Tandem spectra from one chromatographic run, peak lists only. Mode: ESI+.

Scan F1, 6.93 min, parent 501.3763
strong (>30%): 501.376
medium (5-30%): 499.374
weak (<5%): 87.045 89.060 115.075 285.180 314.152 395.221 498.374 499.279

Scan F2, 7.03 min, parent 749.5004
strong (>30%): 749.504
medium (5-30%): 747.493
weak (<5%): 89.060 269.251 270.252 451.263 507.278 745.566 746.492 746.553

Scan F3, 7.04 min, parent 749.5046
strong (>30%): 749.501
medium (5-30%): 269.252 747.474
weak (<5%): 191.078 227.135 270.251 451.266 507.273 746.557 747.546

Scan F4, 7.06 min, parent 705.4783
strong (>30%): 705.478
medium (5-30%): 365.138 703.428 703.473
weak (<5%): 366.138 367.146 463.252 691.419 702.466 703.331

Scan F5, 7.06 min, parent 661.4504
strong (>30%): 661.450
weak (<5%): 269.246 270.258 290.185 325.203 451.260 453.331 658.510 659.459 659.520

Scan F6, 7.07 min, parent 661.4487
strong (>30%): 661.451
medium (5-30%): 658.504
weak (<5%): 221.142 270.251 357.282 365.130 395.370 659.299 659.423 659.479

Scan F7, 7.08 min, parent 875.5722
strong (>30%): 875.570
medium (5-30%): 871.616
weak (<5%): 275.202 307.264 308.276 872.506 872.632 873.539 873.590 873.970

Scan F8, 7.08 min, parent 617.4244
strong (>30%): 617.423
medium (5-30%): 615.429
weak (<5%): 87.045 89.059 133.084 365.129 375.198 423.261 614.482 615.353

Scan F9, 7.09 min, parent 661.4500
strong (>30%): 661.452
weak (<5%): 89.060 133.083 163.077 270.250 289.241 338.117 523.474 658.419 659.460

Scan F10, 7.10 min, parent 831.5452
strong (>30%): 831.545
weak (<5%): 89.058 184.074 307.262 308.263 515.379 810.571 827.601 828.596 829.599

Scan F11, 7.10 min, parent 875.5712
strong (>30%): 875.570
weak (<5%): 89.059 99.117 307.267 308.270 871.581 871.615 872.544 872.613 873.600

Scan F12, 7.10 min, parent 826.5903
strong (>30%): 307.262 826.588
medium (5-30%): 89.061 133.085 177.110 308.266 809.550 809.591 823.556 824.560

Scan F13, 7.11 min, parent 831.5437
strong (>30%): 831.545
weak (<5%): 177.113 307.262 308.263 551.303 827.591 828.513 828.602 829.039 829.497

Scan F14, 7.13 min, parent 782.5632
strong (>30%): 307.263 782.564
medium (5-30%): 133.088 308.268 479.262 507.277 765.536 766.538 779.529 780.542

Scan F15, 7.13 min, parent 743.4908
strong (>30%): 743.490
weak (<5%): 89.060 269.250 307.263 308.272 463.252 723.529 740.539 741.491 741.546

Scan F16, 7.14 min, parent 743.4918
strong (>30%): 743.491
weak (<5%): 133.085 307.261 308.269 463.253 739.522 740.538 741.528

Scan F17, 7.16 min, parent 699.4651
strong (>30%): 699.466
weak (<5%): 269.251 270.253 307.264 308.265 309.270 419.222 696.516 697.468 697.503

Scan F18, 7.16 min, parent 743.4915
strong (>30%): 743.491
weak (<5%): 89.060 133.083 149.134 307.263 308.265 365.138 398.338 739.550 741.499

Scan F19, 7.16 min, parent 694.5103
strong (>30%): 307.264 694.512
medium (5-30%): 89.060 133.088 177.112 308.265 677.485 678.471 691.455 692.466

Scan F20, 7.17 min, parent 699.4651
strong (>30%): 699.466
weak (<5%): 133.098 269.248 307.263 419.226 696.412 696.454 696.515 697.425 697.498

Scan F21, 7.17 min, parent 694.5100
strong (>30%): 307.264 694.510
medium (5-30%): 89.060 133.084 308.264 677.477 691.452 692.484
weak (<5%): 289.256 692.450

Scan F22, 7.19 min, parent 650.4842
strong (>30%): 307.263 337.104
medium (5-30%): 308.264 338.108 633.458 647.438 648.438 650.483

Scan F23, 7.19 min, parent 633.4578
strong (>30%): 633.456
medium (5-30%): 307.262 308.266 631.427
weak (<5%): 89.060 155.109 345.248 615.433 630.422 631.454

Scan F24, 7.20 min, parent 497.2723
strong (>30%): 497.273
medium (5-30%): 441.210 495.257
weak (<5%): 155.011 365.189 385.151 442.217 479.391 483.366 495.340

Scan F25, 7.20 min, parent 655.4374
strong (>30%): 655.442
medium (5-30%): 337.103 338.108
weak (<5%): 89.059 269.253 339.113 375.197 445.761 652.476 653.436

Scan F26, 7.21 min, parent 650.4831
strong (>30%): 337.104
medium (5-30%): 307.264 338.106 647.431 647.468 650.480
weak (<5%): 308.266

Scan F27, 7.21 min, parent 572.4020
strong (>30%): 101.070 117.090 157.123 175.132 186.127 291.214 337.104 357.278 570.317 570.443

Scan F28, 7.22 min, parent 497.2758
strong (>30%): 365.194 495.257 497.275
medium (5-30%): 366.196 393.190 441.212 442.214 495.356
weak (<5%): 229.048 385.149

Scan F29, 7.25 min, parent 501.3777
strong (>30%): 501.376
medium (5-30%): 498.286 499.377
weak (<5%): 133.086 223.026 227.124 311.256 483.360 498.365 499.262

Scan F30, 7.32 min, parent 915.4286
strong (>30%): 601.311 602.314
medium (5-30%): 315.097 499.242 603.320
weak (<5%): 179.067 259.034

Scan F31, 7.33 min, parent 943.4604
strong (>30%): 601.311
medium (5-30%): 315.093 499.248 602.315 603.323
weak (<5%): 259.034 481.281 601.237

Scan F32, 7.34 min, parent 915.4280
strong (>30%): 601.312 602.314
medium (5-30%): 315.099 603.313
weak (<5%): 259.034 789.987

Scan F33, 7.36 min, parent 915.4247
strong (>30%): 601.311 602.315
medium (5-30%): 259.034 315.097 499.241 603.318
weak (<5%): 179.067 545.255 677.973 789.989

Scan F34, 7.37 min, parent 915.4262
strong (>30%): 601.312 602.314
medium (5-30%): 315.096 603.317
weak (<5%): 179.067 499.245 677.979

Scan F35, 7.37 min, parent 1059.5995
strong (>30%): 601.312
medium (5-30%): 315.097 602.315
weak (<5%): 545.252 603.318

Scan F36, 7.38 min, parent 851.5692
strong (>30%): 851.570
medium (5-30%): 283.261 807.994
weak (<5%): 89.061 809.014 848.466 848.506 849.541 849.589 850.039

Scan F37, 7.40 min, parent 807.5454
strong (>30%): 807.545
medium (5-30%): 283.265
weak (<5%): 184.076 284.267 285.275 551.300 803.595 804.540 804.601 805.560

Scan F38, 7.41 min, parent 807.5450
strong (>30%): 807.546
weak (<5%): 131.069 283.267 284.269 365.140 551.311 803.529 803.596 804.595 805.474

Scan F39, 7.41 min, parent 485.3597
strong (>30%): 483.380 485.362
medium (5-30%): 482.291 482.373
weak (<5%): 89.060 189.128 198.913 353.280 371.249 483.270

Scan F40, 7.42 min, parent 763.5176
strong (>30%): 763.518
weak (<5%): 163.113 283.264 284.265 337.112 507.277 508.279 759.565 760.555 761.496

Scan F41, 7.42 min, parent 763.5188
strong (>30%): 763.519
weak (<5%): 283.264 284.265 337.105 508.275 759.571 760.489 760.568 761.475 761.543

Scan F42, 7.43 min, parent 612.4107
strong (>30%): 612.416
medium (5-30%): 186.123 283.262 609.419 609.923
weak (<5%): 81.033 117.092 595.323 610.384 610.435

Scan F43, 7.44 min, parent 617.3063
strong (>30%): 617.306
medium (5-30%): 259.033 269.134 315.096 317.174 561.247 613.919 615.427
weak (<5%): 179.066 333.105

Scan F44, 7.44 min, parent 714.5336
strong (>30%): 283.262 714.538
medium (5-30%): 284.266
weak (<5%): 89.059 177.113 697.498

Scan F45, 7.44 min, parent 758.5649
strong (>30%): 283.264 758.561
medium (5-30%): 89.059 133.082 283.218 284.269 446.251 741.546 755.486 756.438

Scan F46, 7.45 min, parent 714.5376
strong (>30%): 283.263 714.538
medium (5-30%): 89.059 133.085 284.266 698.523
weak (<5%): 399.215 711.492

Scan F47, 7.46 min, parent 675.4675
strong (>30%): 675.465
medium (5-30%): 365.136
weak (<5%): 283.264 284.264 337.107 419.217 671.501 672.906 673.442 673.487

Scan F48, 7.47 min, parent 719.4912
strong (>30%): 719.492
weak (<5%): 117.091 283.263 284.264 716.470 716.529 716.984 717.422 717.459 717.523

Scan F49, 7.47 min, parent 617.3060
strong (>30%): 617.308
medium (5-30%): 259.032 269.135 315.095 333.109 405.168 614.416 615.453
weak (<5%): 389.167 561.248

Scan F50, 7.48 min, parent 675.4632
strong (>30%): 675.467
medium (5-30%): 337.104 365.137
weak (<5%): 338.112 365.092 366.133 663.429 672.461 673.438 673.479

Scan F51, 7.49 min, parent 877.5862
strong (>30%): 877.585
medium (5-30%): 309.279 873.631
weak (<5%): 310.285 464.292 856.568 873.551 874.619 875.504 875.584

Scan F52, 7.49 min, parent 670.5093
strong (>30%): 283.263 365.134 670.508
medium (5-30%): 284.265 286.263 325.198 375.198 654.495 662.432 667.410

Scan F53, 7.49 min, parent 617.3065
strong (>30%): 617.304
medium (5-30%): 179.066 259.032 269.132 315.096 331.087 333.106 389.171 613.427 615.440

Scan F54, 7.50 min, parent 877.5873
strong (>30%): 877.587
medium (5-30%): 873.634
weak (<5%): 309.280 310.285 464.284 595.306 873.547 874.587 874.637 875.563

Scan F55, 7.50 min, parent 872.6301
strong (>30%): 309.280 872.631
medium (5-30%): 89.059 133.087 305.143 310.281 464.272 551.310 869.572 870.448

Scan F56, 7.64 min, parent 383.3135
strong (>30%): 383.313
medium (5-30%): 338.344 359.198
weak (<5%): 97.106 135.124 203.025 265.226 324.234 339.347 359.018

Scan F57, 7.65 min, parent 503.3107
strong (>30%): 503.311
medium (5-30%): 227.129 243.035 245.137 309.281 373.174 429.241 483.367 501.316 501.352

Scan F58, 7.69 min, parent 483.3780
strong (>30%): 481.355 483.379
weak (<5%): 481.282

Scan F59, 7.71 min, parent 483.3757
strong (>30%): 481.359 483.379
medium (5-30%): 125.096 481.257
weak (<5%): 97.100 135.076 211.122 259.162 450.412 480.357

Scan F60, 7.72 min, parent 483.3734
strong (>30%): 483.376
medium (5-30%): 481.362
weak (<5%): 85.101 125.093 171.103 189.111 227.126 480.349 481.259 481.431

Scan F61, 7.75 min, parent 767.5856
strong (>30%): 357.279 358.282
medium (5-30%): 247.171 355.263 356.270 373.277 729.543 730.547 731.554 765.498

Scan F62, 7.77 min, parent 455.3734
strong (>30%): 455.368
medium (5-30%): 105.071 109.100 145.089 163.145 177.166 205.209 426.913 440.359 453.519

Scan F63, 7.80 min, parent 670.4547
strong (>30%): 670.460
medium (5-30%): 175.132 325.196 365.139 505.341 667.411 667.515 667.987 668.473 668.533

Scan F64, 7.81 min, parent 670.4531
strong (>30%): 670.457
medium (5-30%): 117.092 186.124 325.203 667.512 667.980 668.454 668.490
weak (<5%): 365.137 667.406

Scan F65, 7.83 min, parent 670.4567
strong (>30%): 670.458
medium (5-30%): 117.092 215.146 667.509 667.985 668.489
weak (<5%): 244.167 331.214 365.135 447.294

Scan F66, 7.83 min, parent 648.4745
strong (>30%): 117.090 175.133 233.176 337.104
medium (5-30%): 115.075 157.123 166.125 204.154 291.218 645.475

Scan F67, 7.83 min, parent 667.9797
strong (>30%): 117.092 186.123 244.169 365.135 523.473 524.478 621.420 665.439 666.442 667.983

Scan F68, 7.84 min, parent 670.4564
strong (>30%): 670.457
medium (5-30%): 667.977 668.482
weak (<5%): 117.090 186.125 215.143 244.165 325.192 659.465 667.522

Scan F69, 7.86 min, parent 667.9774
strong (>30%): 117.092 215.144 244.169 665.435 667.977
medium (5-30%): 175.132 311.300 325.199 389.254 524.477

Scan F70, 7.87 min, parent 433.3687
strong (>30%): 151.074
medium (5-30%): 88.978 123.117 152.077 177.093 191.108 192.111 205.127 413.384 433.363

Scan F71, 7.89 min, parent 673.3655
strong (>30%): 670.457 670.958 671.459 673.368
medium (5-30%): 407.201 408.211
weak (<5%): 669.454

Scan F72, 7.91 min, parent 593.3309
strong (>30%): 593.332
medium (5-30%): 293.211 310.309 537.274 573.446 582.357 590.415 591.386 591.445 591.633

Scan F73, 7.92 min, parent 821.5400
strong (>30%): 819.497 821.540
medium (5-30%): 366.137 819.419 819.570
weak (<5%): 85.103 401.294 818.530

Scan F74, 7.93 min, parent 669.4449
strong (>30%): 407.206 666.968 669.453
medium (5-30%): 115.072 278.990 389.266 617.307 666.447 667.458 667.498

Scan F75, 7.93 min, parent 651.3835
strong (>30%): 337.105
medium (5-30%): 108.085 117.091 207.009 233.178 278.989 297.000 338.107 577.309 649.424

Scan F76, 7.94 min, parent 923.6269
strong (>30%): 922.011
medium (5-30%): 677.974 789.988 923.630

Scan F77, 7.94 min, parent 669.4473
strong (>30%): 669.455
medium (5-30%): 215.019 302.203 325.197 407.202 507.369 666.438 666.967 667.480 667.504

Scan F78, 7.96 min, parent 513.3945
strong (>30%): 191.179 203.181 263.200 511.396 513.396
medium (5-30%): 142.028 189.164 453.371 454.375 510.422

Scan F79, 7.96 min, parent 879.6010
strong (>30%): 879.602
medium (5-30%): 311.296 863.578
weak (<5%): 312.300 875.541 875.643 876.636 877.523 877.584 877.620

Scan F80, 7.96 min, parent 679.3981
strong (>30%): 337.101 365.137 679.399
medium (5-30%): 175.133 233.176 366.142 623.349 677.372 677.421 677.485

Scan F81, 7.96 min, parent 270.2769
strong (>30%): 270.275
medium (5-30%): 99.081 161.137
weak (<5%): 97.102 164.932 183.026 195.206 251.196 253.243

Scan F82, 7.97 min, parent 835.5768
strong (>30%): 835.578
medium (5-30%): 133.088
weak (<5%): 312.296 367.110 551.305 819.561 831.616 832.547 833.461 833.590

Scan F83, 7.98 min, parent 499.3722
strong (>30%): 499.374
medium (5-30%): 459.323 460.322 497.360
weak (<5%): 125.100 331.101 381.271 465.355 497.319 497.412

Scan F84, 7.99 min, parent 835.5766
strong (>30%): 835.576
weak (<5%): 85.100 311.296 312.297 575.505 819.569 820.558 831.623 832.615 833.576

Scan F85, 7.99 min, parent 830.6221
strong (>30%): 311.294 830.610
medium (5-30%): 101.076 175.111 312.294 595.344 813.583 827.491 827.579 828.474

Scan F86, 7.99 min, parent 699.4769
strong (>30%): 699.475
medium (5-30%): 697.006 697.496
weak (<5%): 186.124 273.187 302.208 311.011 331.204 688.485 696.104

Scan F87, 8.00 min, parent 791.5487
strong (>30%): 791.549
weak (<5%): 311.296 312.303 775.528 787.600 788.552 788.605 789.423 789.472 789.554

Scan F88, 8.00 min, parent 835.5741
strong (>30%): 835.575
medium (5-30%): 819.563 833.443 833.599
weak (<5%): 145.111 151.058 277.218 312.300 319.061 348.762

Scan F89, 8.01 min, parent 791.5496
strong (>30%): 791.549
weak (<5%): 311.296 312.299 365.142 775.533 787.601 788.590 788.628 789.432 789.556

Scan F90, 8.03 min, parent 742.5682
strong (>30%): 311.294 742.568
medium (5-30%): 260.237 312.299 722.551 725.537 739.484
weak (<5%): 89.057 133.085 311.240

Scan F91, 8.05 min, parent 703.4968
strong (>30%): 699.982 703.499
medium (5-30%): 699.481 700.485 700.982
weak (<5%): 311.291 312.299 365.137 687.482 701.495

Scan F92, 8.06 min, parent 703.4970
strong (>30%): 699.979 703.497
medium (5-30%): 699.476 700.482 700.981
weak (<5%): 311.294 312.289 365.135 701.490

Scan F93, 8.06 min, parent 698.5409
strong (>30%): 311.295 697.000 698.546
medium (5-30%): 117.090 175.131 302.205 312.296 679.462 681.518 688.474

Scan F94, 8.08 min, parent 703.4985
strong (>30%): 699.981 700.484 703.497
medium (5-30%): 699.485 700.977 701.496
weak (<5%): 365.145

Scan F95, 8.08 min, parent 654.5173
strong (>30%): 311.296 337.104 654.518
medium (5-30%): 177.109 312.297 338.108 637.491 638.499 651.434 652.448

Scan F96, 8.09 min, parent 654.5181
strong (>30%): 311.294 337.105
medium (5-30%): 117.092 312.299 338.109 339.108 429.301 637.489 651.472 652.447

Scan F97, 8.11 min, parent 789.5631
strong (>30%): 789.565
medium (5-30%): 184.073 358.286 397.270 398.278 415.279 416.287 768.586 775.533 786.541

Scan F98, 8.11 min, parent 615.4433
strong (>30%): 615.444
medium (5-30%): 89.058 604.379 611.884 612.410 612.548 613.340 613.369 613.452 613.542

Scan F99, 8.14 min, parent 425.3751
strong (>30%): 425.377
medium (5-30%): 95.086 109.100 121.102 163.148 177.158 217.195 243.211 407.372 423.362

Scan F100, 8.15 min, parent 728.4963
strong (>30%): 728.497
medium (5-30%): 99.079 117.097 357.272 724.606 724.957 725.477 725.588 726.027 726.524

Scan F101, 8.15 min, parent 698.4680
strong (>30%): 384.325 698.468
medium (5-30%): 117.092 145.107 175.131 385.326 401.354 665.598 683.605 695.479

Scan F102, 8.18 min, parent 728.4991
strong (>30%): 728.498
medium (5-30%): 357.273 725.514 726.030 726.524
weak (<5%): 115.071 175.136 233.173 273.181 414.297

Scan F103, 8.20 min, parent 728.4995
strong (>30%): 728.500
medium (5-30%): 117.090 726.020 726.528
weak (<5%): 175.135 215.142 389.252 717.498 724.991 725.457

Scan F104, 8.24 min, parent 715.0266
strong (>30%): 117.091 175.134 186.124 215.146 233.175 244.165 273.186 291.217 389.252 563.376

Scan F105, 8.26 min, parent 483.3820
strong (>30%): 483.382
medium (5-30%): 480.444 481.258 481.378
weak (<5%): 87.041 109.104 195.132 261.108 381.278 433.325

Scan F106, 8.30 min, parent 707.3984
strong (>30%): 707.397
medium (5-30%): 101.097 115.074 117.090 157.120 166.129 175.133 233.175 291.216 365.135

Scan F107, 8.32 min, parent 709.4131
strong (>30%): 707.396 709.415
medium (5-30%): 137.107 175.134 233.171 337.102 365.139 579.276 706.473 707.473

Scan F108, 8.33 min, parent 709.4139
strong (>30%): 707.397 709.415
medium (5-30%): 337.104 365.136 653.352
weak (<5%): 175.128 233.176 366.140 579.278 706.968

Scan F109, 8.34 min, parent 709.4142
strong (>30%): 707.401 709.414
medium (5-30%): 365.130
weak (<5%): 87.042 117.091 651.348 653.356 706.462 706.985 707.463

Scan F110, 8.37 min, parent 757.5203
strong (>30%): 757.520
medium (5-30%): 755.043 755.549
weak (<5%): 81.032 117.091 175.137 244.168 331.229 365.133 747.026

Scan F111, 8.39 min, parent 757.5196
strong (>30%): 757.521
medium (5-30%): 117.091 755.045 755.546
weak (<5%): 175.131 215.147 244.165 389.248 505.336 621.422

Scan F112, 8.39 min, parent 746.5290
strong (>30%): 117.091 175.133 186.124 215.146 273.188
medium (5-30%): 101.095 233.174 244.166 302.207 621.421

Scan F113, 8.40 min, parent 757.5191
strong (>30%): 757.520
medium (5-30%): 755.044 755.543
weak (<5%): 81.031 117.091 175.133 244.165 273.185 302.211 505.332

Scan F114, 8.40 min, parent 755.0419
strong (>30%): 117.090 755.043
medium (5-30%): 175.130 244.164 302.210 447.293 505.335 621.415 679.462 752.566

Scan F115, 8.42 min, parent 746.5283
strong (>30%): 117.091 175.133 186.126 215.144 233.176 244.165 273.186 302.209 389.251 447.291

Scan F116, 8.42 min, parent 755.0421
strong (>30%): 117.090 755.043
medium (5-30%): 186.123 233.175 244.167 273.188 302.209 389.250 447.290 505.333

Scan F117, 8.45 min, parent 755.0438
strong (>30%): 755.046
medium (5-30%): 115.075 117.090 175.135 244.167 302.211 389.258 447.293 563.374 621.419

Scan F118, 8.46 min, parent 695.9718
strong (>30%): 87.045 693.513 695.976
medium (5-30%): 117.092 139.077 145.085 200.122 203.135 691.505 693.447

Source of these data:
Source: Homo sapiens
Acquired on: maXis
Material: feces
Dataset: Danone fermentation study
